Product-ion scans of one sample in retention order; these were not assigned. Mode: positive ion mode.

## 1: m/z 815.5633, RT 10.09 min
117.0911 4.5%, 157.1256 2.1%, 175.1325 1.9%, 186.1255 4.7%, 233.1777 2.1%, 389.2540 5.5%, 447.2906 4.8%, 505.3399 3.9%, 563.3771 3.5%, 621.4193 4.4%, 679.4625 4.6%, 737.4929 1.9%, 738.5129 2.2%, 795.5406 2.0%, 815.5616 100.0%

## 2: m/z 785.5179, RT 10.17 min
87.0449 26.5%, 115.0773 2.9%, 117.0900 2.4%, 145.0859 4.1%, 200.1246 4.4%, 203.1278 2.9%, 226.9502 2.9%, 261.1733 2.4%, 545.3798 2.3%, 725.8278 2.7%, 762.5134 3.2%, 783.5430 6.6%, 783.8656 9.5%, 785.5157 100.0%

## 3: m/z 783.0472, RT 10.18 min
87.0455 100.0%, 117.0892 17.3%, 200.1152 22.0%, 203.1285 40.8%, 261.1680 15.7%, 475.2894 16.3%, 779.5142 15.6%

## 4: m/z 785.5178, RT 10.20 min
81.0334 3.1%, 87.0448 26.4%, 88.0492 2.0%, 145.0855 2.6%, 200.1216 3.7%, 203.1274 7.6%, 261.1738 2.3%, 475.2841 2.4%, 725.8210 2.0%, 762.5154 2.5%, 763.0137 4.2%, 783.5406 5.7%, 783.8759 9.4%, 785.5162 100.0%

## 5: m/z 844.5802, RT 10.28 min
117.0912 7.0%, 157.1068 2.1%, 175.1339 3.9%, 186.1255 5.6%, 215.1451 4.9%, 233.1786 3.3%, 313.2002 2.6%, 331.2063 2.8%, 389.2549 3.5%, 447.2968 6.0%, 505.3378 3.8%, 561.3527 2.9%, 563.3893 2.4%, 621.4156 7.7%, 679.4624 3.3%, 680.4645 4.1%, 737.5139 3.1%, 738.5158 2.3%, 795.5397 2.8%, 844.5846 100.0%

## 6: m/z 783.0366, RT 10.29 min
87.0445 55.2%, 223.0670 36.3%, 725.4951 33.6%, 725.8400 31.3%, 781.1929 100.0%

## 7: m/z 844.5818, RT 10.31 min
81.0324 1.9%, 99.0835 1.7%, 117.0923 5.5%, 157.1071 3.0%, 157.1241 2.7%, 175.1344 4.6%, 186.1270 3.7%, 215.1460 2.1%, 233.1722 1.8%, 302.2115 2.1%, 331.2202 2.4%, 371.2368 2.5%, 389.2538 5.4%, 447.2979 4.6%, 505.3380 4.1%, 506.3416 2.0%, 563.3777 3.4%, 621.4143 3.8%, 622.4244 2.2%, 679.4635 5.6%, 680.4519 1.6%, 737.5059 5.5%, 795.5522 2.6%, 796.5565 1.9%, 844.5849 100.0%

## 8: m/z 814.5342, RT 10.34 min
87.0460 18.9%, 175.1328 2.2%, 200.1229 5.2%, 203.1284 2.8%, 261.1745 3.4%, 399.2389 2.3%, 812.0420 2.9%, 814.5364 100.0%

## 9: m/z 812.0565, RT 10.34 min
87.0460 100.0%, 117.0920 14.4%, 145.0845 19.0%, 200.1205 14.1%, 203.1280 27.3%, 226.9528 13.6%, 261.1727 21.2%, 812.0609 19.1%

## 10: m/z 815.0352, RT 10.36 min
87.0444 19.3%, 88.0509 2.6%, 117.0918 2.4%, 200.1188 3.2%, 203.1284 5.9%, 229.1433 2.9%, 261.1659 2.9%, 341.1903 3.0%, 591.3644 2.5%, 792.0129 2.5%, 812.0502 2.3%, 812.5808 3.4%, 815.0388 100.0%

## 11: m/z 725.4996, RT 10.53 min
87.0447 5.2%, 99.0813 3.4%, 115.0773 2.8%, 117.0932 6.1%, 157.1062 3.3%, 158.9635 4.8%, 175.1347 4.3%, 255.1543 2.7%, 284.8117 2.8%, 313.1971 2.9%, 351.2224 5.1%, 371.2446 3.8%, 389.2534 6.5%, 409.2579 4.5%, 438.2842 5.3%, 438.7905 2.7%, 447.2964 4.2%, 467.3030 7.2%, 496.3264 7.6%, 496.8448 3.8%, 505.3304 4.2%, 525.3637 3.2%, 525.8483 4.2%, 554.3759 8.8%, 563.3820 7.0%, 583.3925 5.7%, 603.4217 2.8%, 621.4146 7.5%, 679.4573 9.5%, 725.4995 100.0%

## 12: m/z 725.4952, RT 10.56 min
87.0451 5.3%, 99.0807 7.3%, 175.1348 6.7%, 226.9525 7.1%, 313.2061 5.2%, 331.2057 5.1%, 371.2315 6.7%, 380.2509 9.1%, 389.2524 5.2%, 409.2589 5.5%, 438.2946 8.9%, 438.7928 8.7%, 447.2955 11.7%, 467.3051 16.3%, 467.8075 7.3%, 496.3305 9.4%, 525.3512 10.7%, 545.3698 6.7%, 679.4681 7.2%, 725.4980 100.0%

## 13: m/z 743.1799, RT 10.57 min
87.0464 86.3%, 115.0726 49.0%, 117.0931 61.6%, 175.1319 80.5%, 226.9512 54.7%, 313.1965 42.6%, 409.2712 48.4%, 447.2938 73.1%, 496.3390 47.4%, 505.3296 92.1%, 525.3568 100.0%, 554.8842 44.7%, 679.4578 42.6%, 741.1562 44.2%, 741.4915 65.3%

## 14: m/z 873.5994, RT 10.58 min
117.0916 5.6%, 157.1198 2.7%, 175.1328 2.5%, 186.1254 2.7%, 233.1732 3.6%, 244.1695 3.0%, 273.1875 3.1%, 389.2515 4.2%, 390.2515 2.5%, 447.2935 6.1%, 505.3323 5.3%, 506.3354 2.4%, 563.3688 6.1%, 563.4042 3.9%, 621.4194 5.9%, 679.4587 6.8%, 737.5081 5.2%, 738.4951 2.8%, 795.5453 2.9%, 796.5331 2.8%, 873.6013 100.0%

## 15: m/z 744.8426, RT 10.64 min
87.0470 6.4%, 99.0824 5.6%, 157.1045 3.9%, 157.1249 4.7%, 186.1258 3.6%, 233.1748 3.7%, 313.1980 4.6%, 351.2198 4.5%, 380.2488 3.5%, 389.2538 6.6%, 409.2627 7.9%, 409.7715 7.5%, 438.2892 13.7%, 438.7957 6.3%, 466.2986 3.6%, 467.3148 13.7%, 467.8105 9.8%, 496.3351 14.0%, 496.8408 4.3%, 505.3351 6.4%, 525.3510 9.1%, 525.8546 4.3%, 554.3670 5.1%, 563.3784 5.4%, 583.3893 3.6%, 612.4076 4.5%, 621.4183 5.5%, 679.4625 7.2%, 737.5008 5.1%, 738.5026 4.0%, 741.4894 4.0%, 744.8432 100.0%

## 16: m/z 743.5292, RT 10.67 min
87.0461 73.5%, 117.0925 82.2%, 157.1036 50.6%, 175.1343 49.0%, 186.1223 32.0%, 215.1494 43.1%, 380.2524 33.2%, 389.2469 39.9%, 400.2722 39.9%, 409.2704 100.0%, 429.2757 36.0%, 438.2857 71.5%, 438.7934 38.3%, 447.2953 94.1%, 467.3086 80.2%, 467.8142 30.0%, 496.3261 87.0%, 496.8285 43.1%, 505.3354 74.3%, 524.3541 32.0%, 525.3513 80.2%, 554.3743 48.2%, 555.3810 30.8%, 563.3809 49.8%, 621.4218 62.1%, 679.4572 47.8%, 737.4998 65.2%

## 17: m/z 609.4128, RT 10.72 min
117.0916 2.7%, 186.1248 2.9%, 226.9525 3.1%, 380.2464 2.9%, 389.2514 3.9%, 438.2847 3.0%, 447.2878 3.8%, 467.3247 2.4%, 609.4149 100.0%

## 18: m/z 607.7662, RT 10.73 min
107.9669 32.9%, 117.0916 79.2%, 175.1343 41.1%, 216.9240 46.8%, 226.9505 37.8%, 233.1740 34.5%, 380.2549 54.9%, 389.2506 100.0%, 447.2965 42.3%, 467.3074 56.5%, 505.3307 63.8%, 525.3546 35.8%, 563.3755 46.3%, 604.4087 44.7%, 605.3964 45.1%

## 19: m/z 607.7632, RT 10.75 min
162.9962 50.8%, 175.1319 31.2%, 342.2216 41.9%, 371.2352 30.0%, 380.2463 36.5%, 380.7543 32.3%, 389.2519 63.1%, 409.7740 38.1%, 447.2914 100.0%, 448.2996 31.5%, 467.3146 41.9%, 495.3160 30.4%, 505.3348 43.5%, 506.3426 30.0%, 563.3738 91.9%, 604.4131 44.2%, 605.3893 30.4%, 605.4332 72.3%

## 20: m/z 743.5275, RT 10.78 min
87.0433 34.2%, 99.0793 18.8%, 115.0770 23.6%, 117.0904 23.2%, 157.1216 32.3%, 175.1316 32.7%, 186.1242 43.9%, 215.1469 19.0%, 233.1778 22.5%, 244.1648 22.5%, 331.2149 27.7%, 342.2156 18.8%, 371.2377 26.6%, 380.2475 58.6%, 389.2537 53.9%, 409.2707 79.6%, 429.2852 26.6%, 438.2904 100.0%, 438.7963 69.7%, 447.2956 51.3%, 467.3124 69.0%, 467.8095 21.4%, 496.2963 18.6%, 496.3329 61.7%, 496.8360 19.3%, 497.3288 30.3%, 505.3399 69.7%, 525.3595 40.9%, 525.8514 40.7%, 554.3713 25.3%, 554.8735 37.7%, 563.3629 22.3%, 621.4168 46.1%, 679.4545 43.9%, 737.4965 74.2%, 738.5103 33.3%

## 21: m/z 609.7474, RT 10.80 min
87.0468 2.0%, 90.9783 2.3%, 107.9655 1.5%, 117.0922 2.3%, 158.9652 1.8%, 175.1345 2.5%, 313.1946 1.7%, 331.2137 1.4%, 351.2260 2.3%, 380.2466 1.9%, 380.7467 1.4%, 389.2489 3.8%, 438.2904 3.8%, 447.2880 5.4%, 448.2960 2.2%, 467.3110 2.1%, 505.3394 5.1%, 563.3799 3.1%, 564.3821 1.5%, 583.3989 1.3%, 609.7504 100.0%

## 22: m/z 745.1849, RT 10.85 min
87.0462 4.9%, 117.0931 7.4%, 157.1046 6.3%, 175.1328 6.2%, 186.1270 3.1%, 215.1461 3.6%, 226.9498 2.6%, 233.1750 4.2%, 342.2148 3.1%, 351.2213 4.7%, 371.2433 3.8%, 380.2498 6.1%, 389.2498 5.8%, 409.2713 6.3%, 409.7769 3.7%, 438.2853 10.4%, 438.7910 5.8%, 447.2940 8.7%, 448.2988 3.2%, 467.3115 10.9%, 467.8111 5.8%, 496.3316 8.9%, 505.3316 3.7%, 525.3537 10.1%, 525.8486 5.1%, 554.3845 5.5%, 554.8741 5.2%, 563.3792 5.4%, 564.3986 2.7%, 583.3881 3.5%, 612.4153 3.4%, 621.4138 5.1%, 679.4610 6.5%, 737.5120 7.1%, 738.5013 3.3%, 745.1806 100.0%

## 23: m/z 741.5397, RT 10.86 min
115.0774 37.3%, 117.0906 47.2%, 157.1032 53.4%, 157.1302 25.5%, 175.1365 60.5%, 186.1249 21.1%, 215.1461 27.5%, 233.1742 34.8%, 244.1671 28.8%, 273.1858 25.7%, 313.1973 32.2%, 322.2051 21.7%, 371.2385 21.1%, 380.2470 55.4%, 389.2525 45.0%, 400.2632 28.1%, 409.2643 92.2%, 438.2893 92.2%, 438.7928 58.3%, 447.2964 100.0%, 467.3088 70.5%, 467.8042 40.1%, 496.3287 35.9%, 505.3339 78.3%, 525.3558 32.4%, 525.8561 43.7%, 554.3696 47.2%, 554.8782 49.9%, 563.3845 48.6%, 583.4030 25.7%, 612.4174 33.9%, 621.4234 68.5%, 679.4631 51.0%, 737.5098 45.0%, 738.5042 50.1%, 739.5032 32.8%

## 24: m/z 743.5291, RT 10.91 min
87.0465 30.4%, 117.0926 72.6%, 157.1049 34.8%, 157.1210 47.8%, 186.1285 67.0%, 233.1719 36.4%, 244.1684 56.1%, 273.1879 38.2%, 313.1992 28.1%, 322.2015 27.0%, 342.2236 30.7%, 351.2267 32.5%, 380.2467 32.3%, 389.2539 36.2%, 409.2645 65.4%, 409.7714 39.6%, 438.2946 87.6%, 438.7927 77.1%, 447.2970 88.3%, 448.2949 27.0%, 467.3109 84.7%, 467.8069 64.6%, 496.3313 100.0%, 496.8280 33.6%, 505.3336 78.7%, 525.3582 79.6%, 525.8562 55.9%, 554.3730 37.1%, 563.3728 53.3%, 583.3986 29.7%, 612.4213 47.4%, 621.4205 61.3%, 622.4260 39.1%, 679.4621 61.3%, 737.5056 55.1%, 741.4969 27.5%

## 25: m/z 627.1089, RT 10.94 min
90.9776 18.0%, 158.9643 47.6%, 162.9993 22.0%, 216.9205 38.4%, 226.9526 91.0%, 351.7266 27.7%, 389.2532 50.0%, 390.2547 18.2%, 409.2628 28.7%, 438.2987 20.4%, 447.2945 41.0%, 467.3140 26.8%, 467.8192 20.1%, 496.3389 40.3%, 505.3328 25.1%, 525.3580 21.6%, 563.3792 28.9%, 621.4141 25.8%, 624.0375 100.0%

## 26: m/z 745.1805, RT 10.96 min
87.0456 2.4%, 117.0935 2.7%, 157.1052 2.5%, 175.1359 3.6%, 186.1249 2.2%, 233.1739 2.5%, 247.8281 2.4%, 342.2242 2.9%, 351.2267 2.7%, 371.7465 2.9%, 380.2485 5.7%, 380.7479 4.6%, 389.2474 3.1%, 409.2747 8.1%, 409.7713 3.7%, 438.2880 8.5%, 438.7900 3.9%, 447.2901 5.4%, 467.3103 10.9%, 467.8165 6.7%, 496.3295 4.5%, 496.8360 2.3%, 505.3338 6.4%, 525.3491 2.6%, 525.8535 3.5%, 554.3721 2.9%, 554.8696 3.0%, 563.3782 3.9%, 564.3873 2.3%, 583.3900 3.1%, 612.9133 2.5%, 621.4139 4.3%, 679.4706 2.8%, 737.5025 5.2%, 738.5147 3.5%, 745.1814 100.0%

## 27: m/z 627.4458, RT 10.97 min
90.9766 44.7%, 158.9655 64.0%, 175.1357 41.2%, 186.1250 24.8%, 216.9222 49.9%, 226.9525 100.0%, 233.1752 25.1%, 244.1677 24.2%, 313.1958 33.4%, 331.2095 34.6%, 380.2494 35.7%, 380.7463 27.7%, 389.2531 49.6%, 409.2742 36.0%, 409.7710 25.1%, 438.2903 42.7%, 438.7921 40.4%, 447.2908 77.8%, 458.2997 22.5%, 467.3160 60.8%, 467.8217 23.9%, 496.3292 37.5%, 505.3411 53.6%, 506.3371 39.2%, 563.3743 63.4%, 621.4255 51.3%, 622.4130 26.8%, 624.0378 85.6%, 624.4302 29.4%

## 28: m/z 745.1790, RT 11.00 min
99.0805 2.8%, 117.0913 2.6%, 157.1046 2.5%, 157.1233 2.5%, 175.1343 4.4%, 186.1219 2.8%, 215.1443 2.4%, 216.9218 2.6%, 226.9519 3.8%, 313.1947 2.5%, 331.2109 2.4%, 351.2304 2.7%, 380.2492 6.4%, 389.2513 5.7%, 409.2697 8.2%, 409.7737 5.3%, 429.2851 2.3%, 438.2882 9.3%, 438.7950 4.0%, 447.2952 6.3%, 448.2956 2.6%, 467.3060 7.8%, 496.3289 6.1%, 496.8343 2.9%, 505.3340 5.8%, 506.3444 2.3%, 525.3600 6.3%, 525.8534 2.7%, 554.3725 2.7%, 563.3729 3.8%, 583.3896 2.9%, 621.4229 3.2%, 679.4603 3.2%, 737.4983 4.7%, 738.5162 3.5%, 745.1800 100.0%

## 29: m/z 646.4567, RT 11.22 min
115.0762 38.8%, 117.0906 84.1%, 157.1056 87.0%, 158.9643 86.1%, 226.9534 65.3%, 273.1884 49.0%, 306.8960 40.0%, 313.1964 65.3%, 351.2326 66.6%, 371.2422 36.3%, 380.2457 64.1%, 389.2524 100.0%, 409.2643 51.0%, 409.7707 45.7%, 437.7788 43.7%, 438.2894 82.0%, 438.7971 47.3%, 447.2906 97.6%, 467.3110 63.7%, 467.8132 48.2%, 496.3309 94.7%, 496.8348 56.7%, 505.3349 65.7%, 563.3716 38.4%, 611.4109 39.2%, 621.4212 88.2%, 622.4250 37.5%

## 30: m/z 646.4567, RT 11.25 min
90.9787 24.6%, 117.0933 55.6%, 157.1055 47.6%, 175.1328 64.2%, 186.1243 35.8%, 215.1413 22.4%, 216.9203 27.0%, 233.1770 47.6%, 331.2052 28.6%, 351.2271 19.6%, 371.2353 29.6%, 380.2459 63.0%, 380.7506 37.8%, 389.2500 73.6%, 400.2623 24.4%, 409.7670 26.8%, 438.2890 54.0%, 438.7977 23.8%, 447.2937 61.8%, 448.2970 26.0%, 467.3090 47.8%, 467.8036 33.6%, 487.3316 19.8%, 496.3288 39.8%, 497.3371 31.6%, 505.3355 56.8%, 506.3446 27.2%, 525.3611 21.2%, 563.3781 60.0%, 583.9044 22.0%, 621.4208 100.0%

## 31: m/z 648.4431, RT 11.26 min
117.0918 3.1%, 157.1042 1.5%, 158.9634 1.7%, 175.1332 1.6%, 186.1257 1.5%, 215.1439 1.4%, 226.9518 1.6%, 313.1968 1.9%, 331.2115 1.9%, 351.2288 1.6%, 371.2506 1.2%, 380.2459 2.5%, 389.2493 3.8%, 409.2702 2.7%, 409.7669 1.7%, 438.2888 3.6%, 447.2941 3.3%, 448.2961 1.5%, 467.3145 2.9%, 467.8121 1.2%, 496.3314 2.3%, 503.3239 1.1%, 505.3362 3.5%, 525.3498 2.0%, 563.3745 4.0%, 583.4003 1.2%, 621.4166 3.4%, 646.4279 2.0%, 646.9250 1.3%, 648.4435 100.0%

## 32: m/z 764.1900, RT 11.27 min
80.9497 3.9%, 87.0468 8.2%, 117.0901 4.0%, 157.1069 6.2%, 158.9659 9.0%, 175.1360 6.3%, 216.9239 4.2%, 226.9540 19.9%, 380.2466 5.6%, 389.2519 5.9%, 438.2850 6.6%, 447.2966 4.8%, 467.3050 6.1%, 467.8207 7.6%, 563.3674 4.7%, 737.4974 4.2%, 744.8508 8.3%, 745.5176 5.9%, 745.8403 4.6%, 749.5082 4.0%, 762.5208 5.2%, 764.1938 100.0%

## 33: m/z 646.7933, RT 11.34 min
117.0923 43.7%, 158.9653 20.5%, 175.1340 42.0%, 186.1243 38.6%, 215.1455 18.6%, 226.9529 34.9%, 255.1580 20.3%, 313.2037 47.8%, 331.2078 26.7%, 351.2286 29.4%, 371.2405 30.0%, 380.2453 47.4%, 380.7501 24.4%, 389.2479 69.5%, 409.2723 50.8%, 409.7683 24.2%, 438.2930 58.6%, 438.7910 35.1%, 447.2928 100.0%, 448.2991 28.0%, 467.3092 80.6%, 467.8139 32.6%, 496.3253 45.9%, 505.3361 70.2%, 506.3373 29.9%, 525.3511 32.8%, 563.3740 35.3%, 564.3765 19.2%, 621.4198 92.5%, 622.4232 33.4%, 632.4335 25.0%

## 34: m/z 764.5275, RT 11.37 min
87.0445 6.3%, 117.0927 6.7%, 157.1071 2.4%, 157.1210 3.0%, 158.9645 4.7%, 175.1357 4.8%, 186.1261 5.6%, 203.1273 2.6%, 215.1454 2.4%, 216.9238 5.6%, 226.9540 18.1%, 380.7516 3.2%, 389.2499 4.5%, 409.2710 6.8%, 438.2954 7.9%, 447.2932 4.5%, 458.3132 2.4%, 467.3111 5.2%, 496.3243 7.5%, 496.8336 4.8%, 505.3372 4.3%, 506.3329 2.4%, 516.3479 2.6%, 554.3743 7.5%, 563.3822 5.3%, 583.4039 2.7%, 612.9277 4.0%, 613.4260 2.6%, 621.4080 5.2%, 661.4593 2.4%, 679.4597 5.0%, 737.4995 5.5%, 745.1848 3.2%, 762.5001 3.1%, 763.0213 5.7%, 764.5280 100.0%

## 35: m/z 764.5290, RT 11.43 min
87.0468 3.0%, 99.0805 3.0%, 117.0914 7.0%, 157.1018 3.2%, 158.9641 4.6%, 175.1332 4.6%, 216.9187 3.0%, 226.9517 15.0%, 313.1974 3.0%, 380.2530 5.7%, 389.2527 4.1%, 409.2671 8.6%, 409.7757 2.5%, 437.2820 2.4%, 438.2863 6.3%, 438.7903 5.8%, 447.2924 4.8%, 467.3057 7.9%, 467.8101 4.8%, 487.3219 2.5%, 496.3317 5.1%, 505.3399 4.5%, 525.3525 4.2%, 525.8577 2.9%, 554.3827 3.1%, 554.8818 4.3%, 563.3709 3.5%, 583.3984 4.5%, 612.4223 3.9%, 641.4195 2.8%, 679.4622 4.8%, 680.4669 3.1%, 737.5005 5.9%, 762.5117 4.2%, 763.0193 2.7%, 764.5279 100.0%

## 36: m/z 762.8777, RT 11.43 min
87.0463 27.7%, 115.0746 27.7%, 117.0929 36.8%, 118.0965 26.4%, 157.1214 33.9%, 158.9662 52.0%, 175.1348 40.6%, 216.9224 39.0%, 226.9527 100.0%, 273.1880 48.4%, 331.2190 34.8%, 351.2295 34.2%, 352.8976 46.1%, 371.2410 28.4%, 380.2506 49.7%, 400.2614 31.3%, 409.2679 49.0%, 409.7691 29.3%, 438.2919 77.1%, 438.7930 30.0%, 447.2966 59.0%, 467.3084 78.4%, 467.8096 48.1%, 496.3368 55.5%, 505.3314 60.0%, 525.3533 54.2%, 525.8575 43.6%, 563.3746 49.7%, 583.3848 50.3%, 583.8989 56.2%, 621.4228 30.3%, 679.4662 50.0%, 699.4717 35.8%, 737.4879 46.1%, 760.8618 29.3%

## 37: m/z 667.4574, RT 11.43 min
87.0438 14.6%, 90.9770 10.0%, 158.9657 31.6%, 226.9520 56.0%, 352.8441 5.5%, 389.2509 7.2%, 447.2993 5.6%, 648.1077 25.1%, 648.4413 16.7%, 648.7782 13.2%, 649.1017 8.0%, 667.4547 100.0%

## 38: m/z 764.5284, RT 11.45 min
157.1042 2.7%, 158.9654 2.8%, 175.1348 3.5%, 186.1255 2.1%, 218.9186 2.6%, 226.9528 9.5%, 342.2180 3.1%, 351.2236 2.7%, 380.2490 4.8%, 389.2522 2.7%, 409.2712 4.3%, 438.2896 7.7%, 438.7893 3.1%, 447.2914 7.1%, 467.3061 8.1%, 467.8117 2.3%, 496.3341 5.9%, 496.8262 3.3%, 525.3495 4.5%, 525.8608 4.2%, 554.3729 6.0%, 554.8762 3.2%, 563.3864 2.0%, 583.3937 3.1%, 583.8925 2.7%, 612.4107 2.0%, 612.9177 3.2%, 621.4301 3.5%, 670.4566 1.8%, 679.4528 3.5%, 737.5034 3.7%, 738.5058 2.3%, 745.1796 2.7%, 762.5195 3.3%, 763.0161 1.8%, 764.5277 100.0%

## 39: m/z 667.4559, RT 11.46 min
90.9769 6.8%, 117.0937 5.2%, 158.9659 9.5%, 186.1234 3.9%, 226.9519 25.4%, 351.2295 3.8%, 352.8368 3.4%, 380.2483 4.6%, 409.2737 5.7%, 438.2859 3.0%, 447.2932 6.4%, 525.3553 6.4%, 621.4218 4.8%, 622.4274 3.4%, 648.1151 11.0%, 648.4453 12.3%, 648.7714 5.9%, 667.4523 100.0%

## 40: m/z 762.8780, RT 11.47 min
87.0470 25.3%, 90.9770 27.1%, 99.0832 23.0%, 117.0907 28.9%, 157.1222 22.6%, 158.9652 33.4%, 186.1248 25.3%, 203.1273 26.0%, 215.1453 44.5%, 216.9217 57.8%, 218.9236 19.6%, 226.9525 100.0%, 313.1993 23.3%, 380.2447 32.5%, 409.2652 36.6%, 409.7707 21.7%, 438.2896 60.3%, 438.7855 27.8%, 447.2950 51.7%, 448.2964 19.9%, 467.3141 22.8%, 467.8152 37.7%, 496.3127 23.5%, 505.3371 40.0%, 525.3521 45.4%, 525.8543 39.5%, 554.3815 28.0%, 554.8766 21.9%, 563.3812 31.6%, 583.8951 28.4%, 621.4202 40.0%, 679.4605 30.2%, 737.5038 28.7%, 738.5098 36.1%, 760.1884 37.5%, 760.8649 21.0%

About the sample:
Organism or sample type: Mus musculus
Acquired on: maXis
Preparation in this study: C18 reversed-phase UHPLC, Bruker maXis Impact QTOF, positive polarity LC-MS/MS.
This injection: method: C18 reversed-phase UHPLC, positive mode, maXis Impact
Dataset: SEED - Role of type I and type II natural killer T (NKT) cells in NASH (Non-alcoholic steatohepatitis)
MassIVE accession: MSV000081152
